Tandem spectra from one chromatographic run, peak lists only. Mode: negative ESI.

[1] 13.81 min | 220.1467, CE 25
strong (>30%): 220.1473
medium (5-30%): 79.4860 82.7290 115.7116 150.0647 217.7822

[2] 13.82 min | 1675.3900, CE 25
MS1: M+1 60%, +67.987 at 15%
strong (>30%): 799.6730 800.6763
medium (5-30%): 78.9582 168.0429
weak (<5%): 801.6738

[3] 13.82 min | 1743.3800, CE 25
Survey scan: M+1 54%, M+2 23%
strong (>30%): 112.9849
medium (5-30%): 799.6736 800.6760
weak (<5%): 78.9582 168.0426

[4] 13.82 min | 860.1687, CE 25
strong (>30%): 168.0428 799.6730 800.6763
medium (5-30%): 78.9582

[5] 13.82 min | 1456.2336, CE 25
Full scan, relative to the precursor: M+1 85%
strong (>30%): 799.6727
medium (5-30%): 168.0432 203.0227 209.9422 495.5754 1036.2566

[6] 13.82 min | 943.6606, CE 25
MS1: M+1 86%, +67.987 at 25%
strong (>30%): 799.6725
medium (5-30%): 98.1038 128.9589 168.0419 175.7982 301.9478 410.9722

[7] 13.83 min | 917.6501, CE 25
strong (>30%): 102.9561
medium (5-30%): 281.2502 282.2534 283.2559 774.8293 799.6722 857.6842

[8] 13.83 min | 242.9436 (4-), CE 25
strong (>30%): 174.9561
medium (5-30%): 146.9609
weak (<5%): 94.6247 115.2455 141.4450 176.6900 181.2297 450.1263

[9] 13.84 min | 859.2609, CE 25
strong (>30%): 799.6729
medium (5-30%): 168.0428
weak (<5%): 78.9581

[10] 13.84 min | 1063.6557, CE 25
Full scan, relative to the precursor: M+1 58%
strong (>30%): 112.9850
medium (5-30%): 86.0175 89.0705 173.1156 180.1241 180.9737 199.8860 251.1696 282.9359 391.0462 955.5961

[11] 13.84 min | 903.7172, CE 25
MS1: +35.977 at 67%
strong (>30%): 89.0235 799.6722
medium (5-30%): 88.9477 164.0573 168.0436 227.7512 480.9642 497.0092 825.8031

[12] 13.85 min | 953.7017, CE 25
strong (>30%): 112.9848
medium (5-30%): 109.0196 135.9494 139.0071 229.7713 400.7237 661.5202 884.4728

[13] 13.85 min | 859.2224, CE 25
strong (>30%): 799.6730
medium (5-30%): 168.0429
weak (<5%): 78.9581

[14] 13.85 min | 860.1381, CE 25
strong (>30%): 799.6729 800.6762
medium (5-30%): 78.9581 168.0428

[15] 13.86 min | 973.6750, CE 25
strong (>30%): 89.0235 101.0235 113.0236 119.0344 158.9777 179.0557
medium (5-30%): 115.9202 130.9827 131.0344 143.0343 161.0450 649.6345 793.6745 811.6911

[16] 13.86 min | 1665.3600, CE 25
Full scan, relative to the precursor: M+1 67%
strong (>30%): 799.6732 800.6765
medium (5-30%): 78.9584 88.7012 129.7769 168.0419 259.8640 301.8874 301.9647 335.2984 587.5276 782.6021 976.4843 1471.1555

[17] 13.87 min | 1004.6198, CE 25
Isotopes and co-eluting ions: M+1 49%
strong (>30%): 267.9689 660.3615
medium (5-30%): 78.9582 102.9328 223.9791 680.7639

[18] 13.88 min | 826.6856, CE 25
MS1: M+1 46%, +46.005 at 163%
strong (>30%): 826.6904
medium (5-30%): 78.9581 89.0236 101.0235 113.0235 119.0343 168.0429 281.2494 301.9525 646.6185 664.6279
weak (<5%): 179.0560 286.0460 383.3515

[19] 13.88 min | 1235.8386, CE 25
strong (>30%): 281.3320 301.9003 392.8755 939.2985 1085.5309
medium (5-30%): 141.1361

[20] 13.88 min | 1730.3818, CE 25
strong (>30%): 799.6706 800.6761
medium (5-30%): 98.6370 109.7277 184.2830 282.2587 482.1317 750.8108 964.1219 1697.3002

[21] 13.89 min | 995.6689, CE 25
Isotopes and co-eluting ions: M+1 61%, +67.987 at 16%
strong (>30%): 112.9849
medium (5-30%): 180.9727 799.6727

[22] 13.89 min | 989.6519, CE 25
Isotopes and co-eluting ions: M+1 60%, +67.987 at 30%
strong (>30%): 174.9559
medium (5-30%): 146.9607
weak (<5%): 118.9656

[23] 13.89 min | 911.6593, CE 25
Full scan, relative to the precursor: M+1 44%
strong (>30%): 96.9593
medium (5-30%): 78.9582 96.9687 851.6957
weak (<5%): 126.9345 328.0434 357.3417

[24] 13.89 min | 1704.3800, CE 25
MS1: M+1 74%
strong (>30%): 799.6765 800.6774
medium (5-30%): 93.9887 101.5624 119.8641 145.4006 168.0432 236.3128 301.8989 737.2742 760.8359 828.6416 1583.9092

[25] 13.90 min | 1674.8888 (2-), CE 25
strong (>30%): 799.6729 800.6761
medium (5-30%): 859.6948
weak (<5%): 78.9581 168.0428 860.6959

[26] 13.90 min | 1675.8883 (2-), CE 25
strong (>30%): 799.6732 800.6765
medium (5-30%): 78.9581 168.0429 801.6799
weak (<5%): 859.6920 860.6986 861.7018

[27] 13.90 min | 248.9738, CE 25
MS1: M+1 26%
strong (>30%): 248.9739
medium (5-30%): 112.9848

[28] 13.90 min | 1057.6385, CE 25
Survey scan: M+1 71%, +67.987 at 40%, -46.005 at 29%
strong (>30%): 174.9559
medium (5-30%): 146.9603 242.9435
weak (<5%): 281.2500 327.2327 521.8555 915.4150

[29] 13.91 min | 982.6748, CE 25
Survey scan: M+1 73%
strong (>30%): 112.9847
medium (5-30%): 218.1972 457.2689 497.6569

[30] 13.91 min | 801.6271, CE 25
strong (>30%): 78.9581 168.0428
medium (5-30%): 122.9846 169.0465 170.0472
weak (<5%): 80.9623

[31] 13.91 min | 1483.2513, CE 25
strong (>30%): 301.9482 800.6752 867.7398 1151.8387

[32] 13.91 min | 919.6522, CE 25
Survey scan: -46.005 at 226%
strong (>30%): 102.9561 104.9530
medium (5-30%): 216.2134 239.0832 320.9725 389.3152 799.6758

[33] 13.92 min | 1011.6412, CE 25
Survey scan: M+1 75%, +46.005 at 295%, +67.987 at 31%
strong (>30%): 112.9849
medium (5-30%): 146.1075 308.9971 442.9958 799.6697

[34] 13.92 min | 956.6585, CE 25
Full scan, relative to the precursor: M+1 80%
strong (>30%): 112.9849
medium (5-30%): 141.8721 411.2166 443.2041 713.1998

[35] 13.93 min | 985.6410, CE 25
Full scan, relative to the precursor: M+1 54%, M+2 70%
strong (>30%): 102.9560
medium (5-30%): 112.9849 161.0156 170.9439 761.3946 799.6750 858.7246

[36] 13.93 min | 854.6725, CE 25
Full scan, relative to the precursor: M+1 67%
strong (>30%): 281.2495 365.3433
medium (5-30%): 253.2173 393.3771 802.6929 854.6688
weak (<5%): 85.9846 168.0437 480.4591 549.2488 721.9237

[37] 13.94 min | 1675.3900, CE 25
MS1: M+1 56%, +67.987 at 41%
strong (>30%): 799.6728 800.6763
medium (5-30%): 78.9581 168.0428
weak (<5%): 801.6698 860.6910

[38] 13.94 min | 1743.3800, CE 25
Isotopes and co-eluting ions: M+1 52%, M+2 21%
strong (>30%): 112.9849
medium (5-30%): 799.6721 800.6761
weak (<5%): 78.9582

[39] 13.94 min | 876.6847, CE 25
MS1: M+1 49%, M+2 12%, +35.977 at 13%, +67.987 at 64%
strong (>30%): 799.6667 876.6801
medium (5-30%): 131.1574 168.0432 327.1341 492.2180 645.8258

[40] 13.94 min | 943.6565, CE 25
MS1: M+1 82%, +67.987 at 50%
strong (>30%): 799.6716
medium (5-30%): 128.9590 168.0430 419.2551 728.6079

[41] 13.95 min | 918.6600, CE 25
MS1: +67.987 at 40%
strong (>30%): 102.9561
medium (5-30%): 301.9467 800.6747
weak (<5%): 153.1929 295.7998 385.1292 869.2867

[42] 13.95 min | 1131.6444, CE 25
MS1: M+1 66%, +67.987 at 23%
strong (>30%): 112.9848 180.9729 248.9609
medium (5-30%): 80.1029 301.8976 537.5693
weak (<5%): 170.0998 360.1652 368.1319 517.4836 582.0298 853.5923

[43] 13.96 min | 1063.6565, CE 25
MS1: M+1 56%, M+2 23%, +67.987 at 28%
strong (>30%): 112.9849
medium (5-30%): 180.9730 248.9607

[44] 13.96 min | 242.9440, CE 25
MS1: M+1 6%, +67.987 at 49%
strong (>30%): 174.9558
medium (5-30%): 146.9607

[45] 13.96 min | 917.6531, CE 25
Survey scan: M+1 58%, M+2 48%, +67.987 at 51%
strong (>30%): 102.9560
medium (5-30%): 799.6758
weak (<5%): 102.9767 181.0605 282.2543 292.0433 308.3212

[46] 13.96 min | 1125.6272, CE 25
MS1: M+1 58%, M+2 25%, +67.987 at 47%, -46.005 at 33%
strong (>30%): 174.9558 242.9436
medium (5-30%): 146.9606 311.1705
weak (<5%): 311.1277 384.1564 574.9608 729.8877 786.9194 823.4897 1068.9329

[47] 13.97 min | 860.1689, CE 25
strong (>30%): 168.0428 799.6727 800.6763
medium (5-30%): 78.9581
weak (<5%): 122.9851 169.0459

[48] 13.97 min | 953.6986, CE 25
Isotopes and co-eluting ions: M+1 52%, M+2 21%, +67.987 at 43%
strong (>30%): 112.9849
medium (5-30%): 229.8776 253.2187 281.2499 674.2501 825.6943 919.1377

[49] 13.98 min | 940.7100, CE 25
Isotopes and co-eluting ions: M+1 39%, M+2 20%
strong (>30%): 112.9847 279.2338 281.2494 393.3747 880.6797
medium (5-30%): 80.0474 101.8668 122.8552 177.7892 307.2655 365.3451 391.3597 557.4243

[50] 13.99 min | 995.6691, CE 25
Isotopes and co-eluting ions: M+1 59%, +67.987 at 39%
strong (>30%): 112.9848
medium (5-30%): 180.9729 799.6725

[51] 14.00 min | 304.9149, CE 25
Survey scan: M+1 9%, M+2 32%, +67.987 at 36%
strong (>30%): 174.9559
medium (5-30%): 146.9607
weak (<5%): 301.9061 304.9171

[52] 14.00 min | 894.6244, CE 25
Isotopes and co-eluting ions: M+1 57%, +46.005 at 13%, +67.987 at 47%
strong (>30%): 281.2495 826.6371 894.6260
medium (5-30%): 152.9960 309.2801 365.3441 367.3604 503.3544 630.3755
weak (<5%): 78.9579 204.0009 421.0259 527.7838

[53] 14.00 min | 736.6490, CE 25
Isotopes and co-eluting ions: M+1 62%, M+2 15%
strong (>30%): 89.0236
weak (<5%): 76.0806 116.0421 126.9051 136.0792 141.9757 155.9775 227.2032 274.1203 390.0503 687.8535

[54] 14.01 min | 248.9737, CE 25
strong (>30%): 112.9848 248.9738
weak (<5%): 180.9127 180.9725

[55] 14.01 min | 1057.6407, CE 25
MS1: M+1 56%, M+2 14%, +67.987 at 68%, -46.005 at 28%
strong (>30%): 174.9559
medium (5-30%): 146.9606 242.9450 255.2337 281.2496
weak (<5%): 83.0049 129.8877 327.2347 595.3245 727.2267

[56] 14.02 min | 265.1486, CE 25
strong (>30%): 112.9850 265.1487
medium (5-30%): 96.9592
weak (<5%): 106.9066

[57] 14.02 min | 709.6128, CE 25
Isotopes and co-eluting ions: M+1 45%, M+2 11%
strong (>30%): 81.6357 82.7683 123.4031 315.7505

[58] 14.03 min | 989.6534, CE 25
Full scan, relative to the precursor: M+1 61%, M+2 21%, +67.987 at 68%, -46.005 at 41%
strong (>30%): 174.9558
medium (5-30%): 146.9607
weak (<5%): 143.1159 343.1155

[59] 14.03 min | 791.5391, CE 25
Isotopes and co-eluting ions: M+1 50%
strong (>30%): 103.9198 185.9492 507.3036 745.5308 791.5388
medium (5-30%): 87.9246 159.9336 177.9566 255.2345 281.2487 493.2897 671.5358 699.5275 747.5646

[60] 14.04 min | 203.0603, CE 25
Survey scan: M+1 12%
strong (>30%): 161.0129
medium (5-30%): 114.9382 118.9659 203.0600
weak (<5%): 116.9277 156.9985 158.9972 160.8921

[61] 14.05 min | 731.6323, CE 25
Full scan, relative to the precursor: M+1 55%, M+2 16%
strong (>30%): 84.0082
medium (5-30%): 82.9532 281.2495 307.3637 485.0891

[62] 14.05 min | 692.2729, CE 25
strong (>30%): 646.6166
medium (5-30%): 237.2225 263.2393 364.3607 365.3428 390.3757
weak (<5%): 347.3337 406.3707 598.5882 614.5933 616.6076

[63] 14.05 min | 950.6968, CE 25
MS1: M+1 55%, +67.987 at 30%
strong (>30%): 112.9849
medium (5-30%): 75.8913 136.9589 301.9484 337.2168 353.0486 521.0596 594.2185 777.8743
weak (<5%): 207.9324

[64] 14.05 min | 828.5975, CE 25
strong (>30%): 112.9849 253.2174 281.2495 282.2526
medium (5-30%): 255.2333 283.2556 301.9472 365.3415 366.3481 367.3530 652.1055
weak (<5%): 95.9049 121.0814 428.0421

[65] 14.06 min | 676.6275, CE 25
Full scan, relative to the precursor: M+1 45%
strong (>30%): 223.8819 491.0456 497.9474 676.6337

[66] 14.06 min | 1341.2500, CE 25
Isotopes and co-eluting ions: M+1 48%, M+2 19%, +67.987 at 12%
strong (>30%): 646.6194 647.6188
medium (5-30%): 274.8782 302.3388 350.0055 390.3781 393.1385 423.6932 619.4623 699.3287 718.1758 800.3591 1235.8168

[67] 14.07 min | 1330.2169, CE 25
strong (>30%): 109.1114 215.9270 590.9714 613.8381 657.3663 804.6751 1073.9475

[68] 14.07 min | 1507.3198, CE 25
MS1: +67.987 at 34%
strong (>30%): 799.6711
medium (5-30%): 79.8887 91.2666 111.8478 119.0164 148.6494 168.0426 213.4387 213.4622 260.0528 367.9505 508.3221 934.0605

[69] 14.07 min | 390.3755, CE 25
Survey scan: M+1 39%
strong (>30%): 390.3755
weak (<5%): 76.4383 79.4075 79.6771 103.5828 122.1312

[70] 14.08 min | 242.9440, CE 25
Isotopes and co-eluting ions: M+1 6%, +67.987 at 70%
strong (>30%): 174.9558
medium (5-30%): 146.9607

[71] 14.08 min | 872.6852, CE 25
strong (>30%): 78.9582 152.9954 281.2486 367.3590 503.3521 785.6119
medium (5-30%): 96.9689 112.9850 279.2347 365.3463 417.2409 521.3644 812.6608 813.6818

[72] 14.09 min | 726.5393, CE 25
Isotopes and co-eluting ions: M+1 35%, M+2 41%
strong (>30%): 78.9179 281.2496
medium (5-30%): 301.9508 370.0882 657.0347 726.5479

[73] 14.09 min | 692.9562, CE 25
strong (>30%): 646.6167
medium (5-30%): 237.2233 263.2392 347.3333 364.3613 365.3450 390.3750 616.6087 647.6193
weak (<5%): 391.3790 406.3694 614.5906 662.2245

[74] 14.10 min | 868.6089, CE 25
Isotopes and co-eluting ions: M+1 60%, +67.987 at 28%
strong (>30%): 281.2496 339.3280 800.6176
medium (5-30%): 283.2654 305.2491 337.3141
weak (<5%): 83.9023 119.8839 196.0383 253.2173 365.3425 387.7219 536.3760 610.5227

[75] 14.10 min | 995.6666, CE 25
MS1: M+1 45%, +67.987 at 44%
strong (>30%): 112.9849
medium (5-30%): 180.9729 799.6702
weak (<5%): 139.8349 203.0297 359.1997 368.8156

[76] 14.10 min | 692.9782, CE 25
strong (>30%): 390.3751 646.6161 647.6197
medium (5-30%): 237.2233 263.2383 364.3602 365.3459 616.6087
weak (<5%): 222.1308 301.9486 347.3326 391.3797 406.3725 614.5912

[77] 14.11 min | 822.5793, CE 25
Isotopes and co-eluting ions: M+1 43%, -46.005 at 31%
strong (>30%): 146.9611 174.9559
medium (5-30%): 184.8867 217.7779 250.8948 281.2541 322.0182 322.3275

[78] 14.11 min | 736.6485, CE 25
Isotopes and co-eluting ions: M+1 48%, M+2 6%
strong (>30%): 89.0236
medium (5-30%): 112.9848
weak (<5%): 690.5769

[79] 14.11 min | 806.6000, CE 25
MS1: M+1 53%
strong (>30%): 115.9200 158.9750
medium (5-30%): 100.9328 220.9091 255.2349 281.2499 301.9534
weak (<5%): 112.9250 271.8327 585.5882 624.4255 746.5507

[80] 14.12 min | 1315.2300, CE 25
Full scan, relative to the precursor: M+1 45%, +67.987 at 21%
strong (>30%): 139.9092 232.7734 301.8991 475.7743 595.3507 620.5948 621.6049 646.6201 832.8729 1258.5571

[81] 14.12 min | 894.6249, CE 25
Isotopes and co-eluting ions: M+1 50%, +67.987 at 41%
strong (>30%): 281.2495 365.3431 826.6345 894.6312
medium (5-30%): 114.0242 118.9655 142.9656 202.9872 255.7942 263.0068 363.3285 562.3862 782.4765 848.6259

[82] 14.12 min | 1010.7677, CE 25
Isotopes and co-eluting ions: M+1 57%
strong (>30%): 112.9848 283.2438 327.2336 1010.7583
medium (5-30%): 469.8088 631.3123 700.5298 896.6522

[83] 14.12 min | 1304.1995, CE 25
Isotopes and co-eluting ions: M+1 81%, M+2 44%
strong (>30%): 90.8629 142.8687 170.0971 217.7716 397.9405 414.0848 850.8976

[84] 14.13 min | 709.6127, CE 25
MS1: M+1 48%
strong (>30%): 80.0774 87.0081 102.1373 107.0322 113.0346 170.1059 195.9877 237.0628 255.9867 293.8686

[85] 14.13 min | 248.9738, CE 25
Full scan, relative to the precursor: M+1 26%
strong (>30%): 248.9739
medium (5-30%): 112.9849
weak (<5%): 180.9140 202.8767

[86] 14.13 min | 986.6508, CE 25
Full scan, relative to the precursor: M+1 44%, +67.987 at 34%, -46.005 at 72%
strong (>30%): 146.9606 174.9560
medium (5-30%): 89.0233 101.0235 113.0237 118.9655 119.0342 161.0457 179.0556 303.2345 367.3585 662.6440 850.6382 894.6295

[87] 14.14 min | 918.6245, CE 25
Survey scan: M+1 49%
strong (>30%): 303.2338 367.3596 850.6354
medium (5-30%): 259.2437 564.4062 872.5942

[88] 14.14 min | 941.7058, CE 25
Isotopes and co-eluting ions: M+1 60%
strong (>30%): 112.9849
medium (5-30%): 118.9656 128.9587 129.9753 202.9876 279.2349 813.6846 895.6459
weak (<5%): 191.1887 221.1559 229.0558 266.0948 548.8566 881.6970

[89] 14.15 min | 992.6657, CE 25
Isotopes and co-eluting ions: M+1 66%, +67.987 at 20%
strong (>30%): 112.9849
medium (5-30%): 180.9729 832.6598

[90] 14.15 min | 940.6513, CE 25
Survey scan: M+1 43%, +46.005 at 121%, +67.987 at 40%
strong (>30%): 118.9655 128.9587 202.9876 894.6387
medium (5-30%): 126.9043 128.0347 129.0548 142.9659 279.2331 281.2515 293.1771 301.9523 848.6271 880.6832

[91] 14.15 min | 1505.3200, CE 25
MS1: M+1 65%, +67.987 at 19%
strong (>30%): 89.0231 391.5611 648.6315 649.6310 810.6886 811.6859 861.2649
medium (5-30%): 109.6729 132.5279 145.3401 208.7612 658.7771 701.4892 770.1435

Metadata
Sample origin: Homo sapiens
MS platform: ABI Sciex 6600 TripleTOF
Material: Cultured cells
Genotype: wild type
Strain: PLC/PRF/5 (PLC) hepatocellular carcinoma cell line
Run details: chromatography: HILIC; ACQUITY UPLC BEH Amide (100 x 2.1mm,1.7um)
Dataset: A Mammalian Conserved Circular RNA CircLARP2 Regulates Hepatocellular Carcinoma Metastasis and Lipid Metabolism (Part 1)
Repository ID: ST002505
